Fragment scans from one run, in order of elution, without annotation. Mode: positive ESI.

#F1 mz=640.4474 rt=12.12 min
m/z:
638.7053,638.5822,637.3876,601.3333,597.4793,498.9049,485.2816,362.9456,361.2642,356.0782,337.1974,311.2911,283.2620,282.3282,265.9707,243.1710,197.0818,90.9784
norm. int.:
0.77,0.56,0.88,0.54,0.55,1.00,0.70,0.65,0.55,0.55,0.55,0.54,0.73,0.63,0.58,0.54,0.52,0.62

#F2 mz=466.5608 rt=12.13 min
m/z:
464.3116,463.7818,463.2733,453.5055,428.2731,427.2811,424.2014,400.1839,396.1017,351.2096,294.9458,270.3103,265.9576,249.1002,242.2850,172.1151,129.9853,111.0452
norm. int.:
1.00,0.76,0.45,0.41,0.42,0.39,0.41,0.57,0.38,0.52,0.38,0.39,0.41,0.37,0.81,0.43,0.65,0.43

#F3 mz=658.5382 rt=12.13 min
m/z:
655.3710,601.4424,549.3392,547.3788,546.3704,489.3161,467.3383,437.2145,434.2526,377.1922,293.1727,226.0774,225.0761,208.0691,207.0635,197.0786,181.0850,179.0679
norm. int.:
0.11,0.24,0.17,0.14,0.26,0.22,0.16,0.25,0.21,0.31,0.21,0.11,1.00,0.12,0.39,0.11,0.12,0.16

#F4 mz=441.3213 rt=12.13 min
m/z:
439.2319,438.2387,411.2350,371.1558,338.1311,323.2616,315.1020,287.9573,286.3116,279.1841,273.0959,265.1886,261.1370,226.9537,205.1875,202.9899,158.9644,150.1354
norm. int.:
0.74,0.79,0.68,0.65,0.53,0.65,0.73,0.60,0.55,0.62,0.53,0.53,0.53,1.00,0.56,0.68,0.66,0.84

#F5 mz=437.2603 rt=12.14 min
m/z:
435.2815,435.2317,435.1951,434.2938,406.7194,371.1624,349.1800,320.8509,300.9763,299.1268,238.1391,226.9554,215.0498,158.9669
norm. int.:
0.29,0.36,0.91,1.00,0.50,0.36,0.51,0.37,0.50,0.44,0.34,0.45,0.52,0.37

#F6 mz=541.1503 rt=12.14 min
m/z:
539.4130,539.3161,538.5853,538.4566,538.1656,507.3187,505.0988,471.2704,441.7585,352.1090,297.2950,265.9618,255.2987,226.2557,224.8808,149.0498,129.9870,122.1015
norm. int.:
0.62,0.47,0.71,0.43,0.64,0.54,0.44,0.41,0.50,0.48,0.54,1.00,0.47,0.49,0.46,0.47,0.43,0.49

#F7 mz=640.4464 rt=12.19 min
m/z:
638.6806,637.6416,636.9081,607.8610,603.4189,570.3280,569.3179,554.9042,553.2833,467.3445,409.2957,311.3065,272.7011,270.9818,268.9707,215.0962,171.0617,129.9888
norm. int.:
0.60,0.34,0.49,0.38,0.33,0.49,1.00,0.35,0.33,0.38,0.37,0.36,0.42,0.36,0.37,0.38,0.33,0.39

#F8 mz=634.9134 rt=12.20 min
m/z:
632.9418,631.4286,595.4964,575.5177,570.3116,525.3709,498.9003,431.9020,430.9129,401.9390,362.9247,272.1986,227.9560,226.9523,187.8582,160.9678,158.9654,156.9857
norm. int.:
0.10,0.10,0.10,0.11,0.12,0.10,0.16,0.15,0.74,0.10,0.63,0.12,0.18,1.00,0.12,0.10,0.71,0.11

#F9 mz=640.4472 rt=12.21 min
m/z:
638.6743,520.5650,507.7451,507.1310,498.3850,371.1659,337.2352,337.1362,300.9708,296.9449,294.9558,292.0068,283.2630,232.9771,226.9473,193.0876,158.9668,129.9861
norm. int.:
0.51,0.56,0.39,0.41,0.46,0.39,0.54,0.45,0.41,0.43,0.39,0.38,1.00,0.53,0.84,0.41,0.44,0.38

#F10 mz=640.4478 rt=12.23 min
m/z:
638.6709,569.3849,569.3157,567.3828,507.2924,430.9829,410.2869,362.9275,311.2959,300.9721,265.9687,265.1787,239.9605,229.1565,226.9510,177.0882,165.0125,107.9652
norm. int.:
0.39,0.59,1.00,0.37,0.34,0.39,0.34,0.53,0.39,0.34,0.45,0.39,0.41,0.40,0.36,0.75,0.34,0.34

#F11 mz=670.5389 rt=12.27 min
m/z:
668.4086,667.4034,647.4488,566.8904,559.3828,558.3715,498.9034,469.9241,446.2507,430.9033,311.2999,294.9375,284.2645,283.2644,265.9674,226.9500,197.9798,158.9649
norm. int.:
0.29,0.45,0.14,0.15,0.23,1.00,0.21,0.18,0.69,0.37,0.27,0.18,0.15,0.20,0.15,0.86,0.15,0.37

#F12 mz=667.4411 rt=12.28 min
m/z:
664.7802,559.3825,558.3727,447.2531,446.2512,430.9146,362.9252,346.3112,334.1249,312.2972,311.2989,294.1337,283.2738,261.1562,227.9591,226.9512,202.1288,158.9628
norm. int.:
0.24,0.36,1.00,0.30,0.69,0.22,0.31,0.17,0.24,0.18,0.27,0.19,0.23,0.19,0.18,0.67,0.18,0.36

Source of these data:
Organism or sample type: Cyanobacteria
MS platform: maXis
Preparation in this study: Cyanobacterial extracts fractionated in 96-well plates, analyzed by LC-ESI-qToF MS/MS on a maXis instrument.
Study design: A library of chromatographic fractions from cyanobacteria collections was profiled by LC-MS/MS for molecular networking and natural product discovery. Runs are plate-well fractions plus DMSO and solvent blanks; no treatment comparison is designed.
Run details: method: LC-ESI-qToF MS/MS, maXis
Dataset: Cyanobacteria
MassIVE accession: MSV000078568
